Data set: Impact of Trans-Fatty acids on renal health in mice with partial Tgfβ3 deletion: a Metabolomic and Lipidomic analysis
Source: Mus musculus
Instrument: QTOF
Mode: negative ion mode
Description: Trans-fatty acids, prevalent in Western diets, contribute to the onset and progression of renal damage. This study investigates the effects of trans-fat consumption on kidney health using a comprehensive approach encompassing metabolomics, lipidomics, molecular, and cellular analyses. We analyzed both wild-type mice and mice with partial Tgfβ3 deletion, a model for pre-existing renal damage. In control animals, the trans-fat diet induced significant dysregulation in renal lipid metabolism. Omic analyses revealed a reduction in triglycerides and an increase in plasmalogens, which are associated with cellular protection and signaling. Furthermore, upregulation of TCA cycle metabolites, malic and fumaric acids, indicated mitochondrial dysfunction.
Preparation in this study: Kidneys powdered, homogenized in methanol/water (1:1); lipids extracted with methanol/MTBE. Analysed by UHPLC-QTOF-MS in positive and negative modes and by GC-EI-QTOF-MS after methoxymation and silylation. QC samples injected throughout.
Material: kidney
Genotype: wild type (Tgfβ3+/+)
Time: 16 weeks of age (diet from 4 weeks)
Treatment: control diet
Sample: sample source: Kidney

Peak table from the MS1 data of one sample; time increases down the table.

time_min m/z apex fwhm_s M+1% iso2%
17.13 967.103 1.8e3 115 - -
17.13 252.997 1.6e3 111 - -
17.13 1023.178 1.5e3 166 - -
17.13 964.138 1.4e3 122 51 -
17.13 952.110 9.9e2 61 - -
17.13 746.046 9.8e2 56 - -
17.15 771.573 1.7e3 27 - -
17.15 772.580 1.4e3 34 - -
17.15 1198.803 1.2e3 8 75 -
17.15 818.562 1.1e3 8 - -
17.17 841.617 1.7e3 67 - -
17.17 816.611 1.6e3 59 - -
17.18 850.672 3.0e3 26 37 -
17.18 892.087 1.4e3 114 - -
17.18 356.029 1.1e3 59 - -
17.20 355.987 1.0e3 43 - -
17.20 527.447 1.0e3 19 - -
17.22 847.653 2.5e3 30 - -
17.22 741.511 1.5e3 15 - -
17.22 1084.711 1.1e3 13 72 -
17.22 86.954 1.0e3 25 - -
17.23 307.969 1.1e3 54 - -
17.23 814.575 1.1e3 16 - -
17.25 729.489 2.9e3 15 46 -
17.28 760.434 2.0e3 15 43 -
17.28 770.465 1.3e3 18 - -
17.28 860.683 1.3e3 24 62 -
17.28 894.083 1.1e3 114 - -
17.30 784.443 3.7e3 16 52 -
17.30 960.604 2.3e3 21 56 -
17.30 1054.147 1.6e3 170 - -
17.30 1000.580 1.3e3 77 88 -
17.32 848.657 1.1e3 32 - -
17.33 207.974 1.2e3 37 - -
17.33 991.633 1.1e3 62 - -
17.33 99.945 1.0e3 9 - -
17.33 288.936 1.0e3 99 - -
17.35 166.994 1.2e3 66 - -
17.37 198.893 1.0e3 21 - -
17.38 685.562 1.5e3 30 - -
17.38 123.005 1.0e3 21 - -
17.38 465.920 1.0e3 44 - -
17.40 870.665 1.1e3 12 79 -
17.43 740.083 1.2e3 50 - -
17.43 448.977 1.2e3 37 - -
17.47 328.956 2.6e3 54 - -
17.47 681.058 2.1e3 410 - -
17.47 814.102 1.1e3 76 - -
17.48 818.067 1.2e3 112 69 -
17.50 858.664 3.4e3 18 - -
17.50 144.943 1.2e3 15 - -
17.52 924.648 2.7e3 41 44 -
17.52 521.993 1.6e3 61 - -
17.52 449.972 1.1e3 44 - -
17.53 681.579 2.3e3 14 - -
17.53 329.030 1.8e3 50 - -
17.53 1027.126 1.5e3 86 - -
17.53 618.583 1.1e3 12 - -
17.53 311.962 1.1e3 110 - -
17.55 447.976 2.8e3 55 - -
17.55 956.609 1.5e3 19 58 -
17.55 430.008 1.2e3 74 - -
17.57 753.477 3.2e3 14 51 -
17.57 375.951 3.2e3 50 - -
17.57 1042.121 2.4e3 179 - -
17.57 654.560 1.8e3 11 46 -
17.57 596.010 1.6e3 61 - -
17.57 166.866 1.6e3 426 - -
17.57 859.667 1.5e3 6 - -
17.57 814.563 1.3e3 33 - -
17.57 744.049 1.3e3 98 - -
17.57 748.525 1.1e3 21 65 -
17.58 1028.123 1.6e3 86 70 52
17.58 301.932 1.5e3 57 - -
17.58 796.559 1.1e3 15 - -
17.58 376.949 1.0e3 22 - -
17.58 429.047 1.0e3 41 - -
17.60 670.030 1.6e3 60 - -
17.60 732.576 1.3e3 10 - -
17.60 170.871 1.0e3 42 - -
17.62 666.066 1.0e3 66 - -
17.63 890.688 2.9e3 13 53 24
17.63 1040.126 2.2e3 179 - -
17.63 685.618 1.3e3 12 - -
17.63 746.528 1.2e3 11 - -
17.63 329.958 1.0e3 24 - -
17.65 1022.176 1.6e3 192 - -
17.65 608.038 1.5e3 95 - -
17.67 845.682 1.8e3 15 - -
17.67 1026.128 1.7e3 79 - -
17.67 1043.120 1.6e3 177 73 -
17.67 841.401 1.3e3 8 - -
17.68 829.505 3.0e3 10 65 26
17.68 684.614 2.5e3 14 - -
17.68 713.537 1.3e3 7 - -
17.68 330.953 1.2e3 18 - -
17.68 1035.740 1.1e3 7 - -
17.68 815.527 1.0e3 7 - -
17.68 386.982 1.0e3 60 - -
17.70 838.401 3.7e3 9 56 77
17.70 803.504 1.7e3 10 48 -
17.70 844.478 1.6e3 10 57 -
17.70 201.896 1.1e3 218 - -
17.70 652.589 1.1e3 12 - -
17.70 672.027 9.9e2 22 - -
17.72 730.571 1.4e3 24 - -
17.73 882.617 3.4e3 112 56 -
17.75 859.627 2.4e3 48 36 -
17.75 846.558 1.0e3 14 - -
17.77 755.505 2.8e3 20 - -
17.77 786.448 1.9e3 24 48 -
17.77 1180.793 1.7e3 9 60 -
17.77 144.959 9.8e2 16 - -
17.78 796.479 2.1e3 18 44 -
17.78 737.593 1.2e3 20 - -
17.78 1070.701 1.2e3 20 - -
17.80 239.904 1.1e3 19 - -
17.80 481.972 1.1e3 20 - -
17.80 188.948 1.0e3 27 - -
17.82 707.594 3.2e3 12 51 -
17.82 680.575 2.6e3 12 - -
17.82 644.598 1.3e3 11 - -
17.82 756.508 1.3e3 15 - -
17.82 682.578 1.2e3 12 - -
17.82 149.908 9.9e2 33 - -
17.83 772.541 1.8e3 13 61 -
17.85 848.509 1.3e3 10 64 -
17.85 743.457 1.3e3 7 - -
17.85 911.647 1.3e3 42 - -
17.85 838.480 1.1e3 10 - -
17.85 139.890 1.1e3 9 - -
17.85 806.369 1.1e3 15 - -
17.85 225.006 1.0e3 34 - -
17.85 832.462 1.0e3 9 - -
17.85 788.442 1.0e3 18 - -
17.87 777.511 2.2e3 15 53 -
17.87 689.536 1.8e3 13 59 -
17.87 679.506 1.4e3 9 - -
17.87 822.433 1.2e3 13 - -
17.87 787.528 1.2e3 24 - -
17.87 804.372 1.1e3 14 - -
17.87 935.391 1.0e3 8 - -
17.88 753.507 1.8e3 14 - -
17.88 758.591 1.7e3 16 - -
17.90 812.452 2.3e3 15 - -
17.92 780.583 1.5e3 57 - -
17.92 177.957 1.1e3 62 - -
17.95 710.630 2.5e3 11 52 -
17.97 863.684 1.4e3 29 66 -
17.97 126.936 1.2e3 43 - -
17.98 967.633 3.0e3 27 - -
17.98 834.666 2.8e3 30 - -
18.00 771.637 1.7e3 28 - -
18.00 842.671 1.4e3 11 - -
18.02 1035.617 1.6e3 23 - -
18.02 999.571 1.2e3 31 - -
18.02 961.614 1.1e3 24 - -
18.02 1044.571 9.9e2 20 - -
18.03 874.697 3.1e3 13 - -
18.03 976.585 2.4e3 30 - -
18.03 793.614 1.3e3 53 - -
18.03 805.581 1.2e3 54 - -
18.05 977.588 2.5e3 27 51 40
18.05 968.636 1.9e3 22 - -
18.05 962.605 1.7e3 29 54 -
18.05 754.574 1.4e3 32 61 -
18.05 442.973 1.1e3 46 - -
18.05 772.641 1.0e3 23 - -
18.08 1018.739 3.3e3 15 73 25
18.08 821.629 1.2e3 35 - -
18.10 1041.125 1.8e3 183 - -
18.10 1029.123 1.2e3 98 - -
18.13 772.581 1.3e3 23 - -
18.15 974.619 2.5e3 17 65 -
18.17 682.056 1.5e3 391 - -
18.17 948.156 9.8e2 148 - -
18.18 884.631 1.0e3 52 - -
18.18 1036.993 1.0e3 149 - -
18.22 330.954 1.4e3 12 - -
18.23 826.678 1.3e3 13 75 -
18.23 987.631 1.0e3 52 - -
18.25 241.058 1.1e3 28 - -
18.27 872.682 2.5e3 13 69 -
18.28 776.429 2.7e3 14 48 42
18.30 786.457 1.7e3 14 50 -
18.32 777.521 2.8e3 11 - -
18.32 766.401 1.9e3 13 43 70
18.35 767.492 1.5e3 6 - -
18.37 807.520 2.9e3 12 - -
18.40 816.415 3.7e3 12 46 64
18.40 836.473 2.8e3 14 58 -
18.40 822.494 1.3e3 10 - -
18.40 698.632 1.3e3 13 - -
18.42 818.068 1.3e3 225 - -
18.43 683.594 2.1e3 12 56 -
18.43 808.521 1.7e3 17 - -
18.43 255.941 1.2e3 57 - -
18.43 750.542 1.1e3 15 - -
18.45 656.575 2.1e3 12 45 37
18.45 748.541 1.3e3 7 - -
18.45 620.599 1.2e3 10 - -
18.45 734.592 1.1e3 10 - -
18.53 1052.691 1.2e3 17 - -
18.55 150.962 1.2e3 146 - -
18.55 393.171 1.0e3 73 - -
18.55 451.969 9.8e2 64 - -
18.57 444.018 1.1e3 44 - -
18.58 958.620 1.0e3 17 - -
18.60 266.151 1.4e3 373 - -
18.62 989.622 1.1e3 56 - -
18.63 993.648 2.6e3 58 - -
18.63 1025.586 1.5e3 34 46 -
18.65 1003.603 2.7e3 56 48 -
18.65 355.987 1.1e3 54 - -
18.67 988.621 1.5e3 60 - -
18.67 924.673 1.2e3 13 - -
18.68 1002.597 2.2e3 58 - -
18.68 994.651 1.6e3 60 45 -
18.68 848.652 1.1e3 57 - -
18.68 1049.935 9.8e2 30 - -
18.70 797.654 1.5e3 56 - -
18.70 760.607 1.4e3 7 - -
18.70 646.615 1.1e3 9 - -
18.70 776.554 1.0e3 10 - -
18.72 684.593 1.1e3 9 - -
18.73 774.555 1.2e3 15 - -
18.75 792.416 1.6e3 16 59 103
18.75 1096.193 1.4e3 208 - -
18.75 430.008 1.2e3 131 - -
18.75 368.006 1.1e3 36 - -
18.77 802.445 2.1e3 15 64 57
18.77 812.474 1.8e3 16 - -
18.77 241.058 1.0e3 75 - -
18.77 1005.606 1.0e3 47 - -
18.78 607.040 2.1e3 288 - -
18.78 1098.188 1.3e3 177 - -
18.78 1061.635 1.1e3 45 - -
18.82 376.950 1.2e3 93 - -
18.85 366.906 9.8e2 36 - -
18.87 198.892 1.1e3 108 - -
18.88 668.619 1.5e3 14 57 -
18.90 878.704 1.9e3 32 - -
18.90 914.665 1.6e3 43 - -
18.92 920.649 1.2e3 20 - -
18.92 848.672 1.0e3 29 - -
18.93 680.057 3.3e3 416 - -
18.93 130.942 1.0e3 34 - -
18.95 877.700 3.3e3 39 - -
18.95 913.662 2.2e3 44 - -
18.95 1112.171 1.9e3 175 - -
18.95 92.902 1.2e3 53 - -
18.95 673.556 1.1e3 9 - -
18.95 176.909 1.0e3 35 - -
18.97 670.030 1.7e3 282 - -
18.97 355.988 1.0e3 38 - -
19.00 330.953 1.5e3 55 - -
19.02 771.481 1.6e3 9 55 75
19.02 762.585 1.2e3 10 - -
19.02 859.523 1.2e3 15 - -
19.03 646.614 2.4e3 11 52 -
19.03 774.556 1.8e3 13 59 110
19.03 760.607 1.7e3 12 - -
19.03 892.087 1.1e3 148 - -
19.03 371.004 1.1e3 102 - -
19.08 68.996 1.1e3 35 - -
19.12 356.029 1.3e3 192 - -
19.12 765.623 1.1e3 17 66 -
19.17 779.540 2.4e3 10 53 -
19.18 1111.175 1.9e3 175 - -
19.18 769.506 1.3e3 17 63 -
19.20 1113.170 1.3e3 200 - -
19.20 1092.113 9.9e2 36 - -
19.20 1088.158 9.8e2 140 - -
19.23 211.918 1.2e3 32 - -
19.25 166.994 1.0e3 32 - -
19.27 1097.194 1.4e3 174 - -
19.28 523.989 1.3e3 195 - -
19.30 339.988 2.5e3 291 - -
19.30 1116.141 2.0e3 186 - -
19.32 521.992 2.4e3 266 - -
19.32 1114.148 2.1e3 182 - -
19.32 1102.142 2.1e3 177 - -
19.32 1104.136 1.2e3 155 - -
19.32 1118.138 1.2e3 180 - -
19.37 329.959 1.4e3 256 - -
19.37 363.928 1.2e3 52 - -
19.38 1110.174 2.1e3 181 - -
19.38 255.942 1.4e3 126 - -
19.40 1117.140 1.8e3 158 - -
19.40 1101.146 1.8e3 182 - -
19.42 1103.141 1.6e3 172 - -
19.47 447.975 3.2e3 282 - -
19.47 329.029 1.5e3 241 - -
19.47 188.947 1.1e3 37 - -
19.48 596.009 2.2e3 280 - -
19.48 666.064 1.4e3 392 43 -
19.48 294.954 1.0e3 30 - -
19.50 592.051 1.0e3 198 - -
19.50 429.047 1.0e3 70 - -
19.52 1100.146 1.9e3 167 - -
19.52 449.971 1.8e3 235 - -
19.52 871.690 1.7e3 32 56 -
19.52 218.884 1.0e3 13 - -
19.53 656.033 1.1e3 58 - -
19.55 301.932 1.8e3 281 - -
19.58 1126.168 2.8e3 175 65 -
19.58 534.019 1.9e3 224 - -
19.60 597.010 1.2e3 137 - -
19.62 956.969 9.8e2 170 - -
19.63 1004.613 2.4e3 40 96 -
19.63 1027.601 1.1e3 49 80 -
19.63 148.917 1.0e3 10 - -
19.65 794.432 1.3e3 12 - -
19.65 465.920 1.2e3 160 - -
19.65 281.985 1.1e3 67 - -
19.67 990.636 1.5e3 44 - -
19.68 1124.169 3.1e3 188 - -
19.68 804.461 1.9e3 12 39 48
19.68 706.635 1.3e3 10 - -
19.70 533.021 2.5e3 288 - -
19.70 207.971 1.2e3 45 - -
19.72 995.664 2.6e3 41 - -
19.72 1006.622 1.1e3 50 79 -
19.73 849.664 1.1e3 36 - -
19.75 862.700 2.4e3 36 32 -
19.75 799.670 1.2e3 48 - -
19.75 336.878 1.0e3 18 - -
19.77 1125.170 2.9e3 174 - -
19.77 97.946 1.1e3 19 - -
19.78 201.896 1.1e3 20 - -
19.82 773.496 1.3e3 9 - -
19.82 861.540 1.2e3 7 - -
19.82 764.597 1.1e3 7 - -
19.83 711.626 3.2e3 11 54 -
19.83 684.606 2.7e3 11 57 51
19.83 648.630 2.0e3 13 - -
19.83 762.622 1.3e3 10 - -
19.85 1094.928 2.1e3 441 - -
19.87 996.668 1.5e3 49 - -
19.87 776.572 1.4e3 11 65 -
19.88 929.684 1.5e3 54 - -
19.88 890.116 1.1e3 51 - -
19.93 1128.167 1.3e3 179 70 -
19.93 236.949 1.1e3 58 - -
19.95 191.931 1.2e3 12 - -
19.97 918.669 1.9e3 16 70 -
19.98 336.869 1.1e3 12 - -
20.00 160.976 1.1e3 9 - -
20.00 103.950 1.1e3 15 - -
20.02 1115.145 1.7e3 178 - -
20.02 1186.189 1.7e3 152 - -
20.02 448.976 1.3e3 247 - -
20.02 92.902 1.1e3 12 - -
20.03 598.007 1.5e3 229 - -
20.05 1176.161 2.1e3 175 - -
20.05 672.026 1.2e3 217 - -
20.05 68.996 1.1e3 4 - -
20.07 1172.206 1.2e3 156 - -
20.10 460.001 2.1e3 286 - -
20.10 413.001 1.6e3 280 - -
20.12 293.987 2.6e3 336 - -
20.12 1190.161 1.7e3 157 - -
20.12 181.926 1.6e3 285 - -
20.13 330.953 2.0e3 18 - -
20.15 370.003 3.2e3 295 - -
20.15 110.981 1.2e3 113 - -
20.15 198.892 1.2e3 29 - -
20.15 430.010 1.2e3 39 - -
20.15 377.948 9.8e2 33 - -
20.17 746.045 1.2e3 163 - -
20.17 68.996 9.8e2 5 - -
20.17 344.863 9.8e2 40 - -
20.20 294.954 1.1e3 39 - -
20.22 376.946 1.1e3 10 - -
20.23 307.970 1.1e3 35 - -
20.25 256.934 1.8e3 284 - -
20.25 522.992 1.2e3 207 - -
20.25 61.989 1.1e3 44 - -
20.25 297.047 1.0e3 36 - -
20.27 143.937 1.1e3 12 - -
20.28 188.946 1.3e3 8 - -
20.28 201.895 1.1e3 61 - -
20.30 311.962 1.3e3 307 - -
20.30 289.906 1.1e3 36 - -
20.30 97.945 1.1e3 9 - -
20.30 96.939 1.0e3 66 - -
20.30 462.879 1.0e3 40 - -
20.33 1171.212 1.2e3 142 - -
20.33 336.876 1.1e3 17 - -
20.35 152.898 1.1e3 16 - -
20.35 494.877 1.1e3 89 - -
20.37 336.859 1.5e3 18 - -
20.37 363.927 1.1e3 45 - -
20.38 342.845 1.0e3 15 - -
20.40 880.085 1.1e3 196 - -
20.42 740.678 1.1e3 23 - -
20.43 129.976 1.3e3 177 - -
20.45 1174.165 1.8e3 166 - -
20.47 708.652 1.6e3 11 - -
20.48 745.047 1.1e3 87 - -
